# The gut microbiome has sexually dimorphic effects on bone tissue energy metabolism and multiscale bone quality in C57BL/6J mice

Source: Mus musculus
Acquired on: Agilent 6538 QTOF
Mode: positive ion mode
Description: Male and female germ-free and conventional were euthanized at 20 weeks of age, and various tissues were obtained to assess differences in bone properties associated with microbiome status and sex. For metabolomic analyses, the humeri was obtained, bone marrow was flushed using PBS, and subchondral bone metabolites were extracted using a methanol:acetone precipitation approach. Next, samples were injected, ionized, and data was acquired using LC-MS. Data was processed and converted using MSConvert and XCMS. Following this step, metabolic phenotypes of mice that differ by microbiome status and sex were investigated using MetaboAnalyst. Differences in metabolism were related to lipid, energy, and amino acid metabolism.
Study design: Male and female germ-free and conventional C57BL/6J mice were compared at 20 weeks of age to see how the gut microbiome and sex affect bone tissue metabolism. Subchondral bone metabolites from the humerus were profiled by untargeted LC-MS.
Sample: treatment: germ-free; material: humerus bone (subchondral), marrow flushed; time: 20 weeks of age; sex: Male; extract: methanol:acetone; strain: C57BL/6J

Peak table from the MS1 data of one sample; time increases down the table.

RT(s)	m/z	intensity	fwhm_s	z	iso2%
1123	150.912	1.9e3	26	-	-
1123	142.958	1.8e3	10	-	-
1123	105.008	1.6e3	12	-	-
1123	113.939	1.5e3	18	-	-
1123	109.099	1.1e3	11	-	-
1124	204.889	1.9e3	98	-	-
1124	140.915	1.3e3	12	-	-
1126	137.000	6.0e3	18	-	-
1126	123.054	3.6e3	80	-	-
1126	133.924	3.2e3	144	-	-
1126	172.856	1.5e3	11	-	-
1126	178.903	1.3e3	10	-	-
1127	226.906	1.9e3	19	-	-
1127	161.977	1.8e3	20	-	-
1127	297.164	1.3e3	26	-	-
1128	164.992	2.8e3	136	-	-
1130	122.946	7.1e3	199	-	-
1131	166.936	3.5e3	176	-	-
1131	110.974	2.4e3	29	-	-
1131	126.997	1.7e3	83	-	-
1133	168.951	3.1e3	185	-	-
1133	301.134	2.5e3	40	-	-
1133	120.949	1.6e3	23	-	-
1133	239.234	1.4e3	19	-	-
1133	1543.934	1.1e3	26	-	-
1134	116.973	4.8e3	173	-	-
1134	124.012	2.7e3	136	-	-
1134	246.857	2.7e3	57	-	-
1134	158.972	2.6e3	18	-	-
1134	381.291	1.7e3	11	-	-
1134	220.870	1.7e3	11	-	-
1134	132.936	1.6e3	11	-	-
1134	135.001	1.5e3	15	-	-
1134	100.074	1.1e3	10	-	-
1135	117.935	2.3e3	11	-	-
1135	208.906	1.9e3	22	-	-
1135	1521.954	1.6e3	221	-	-
1137	126.124	2.2e3	71	-	-
1137	178.024	2.0e3	97	-	-
1137	305.239	1.6e3	16	-	-
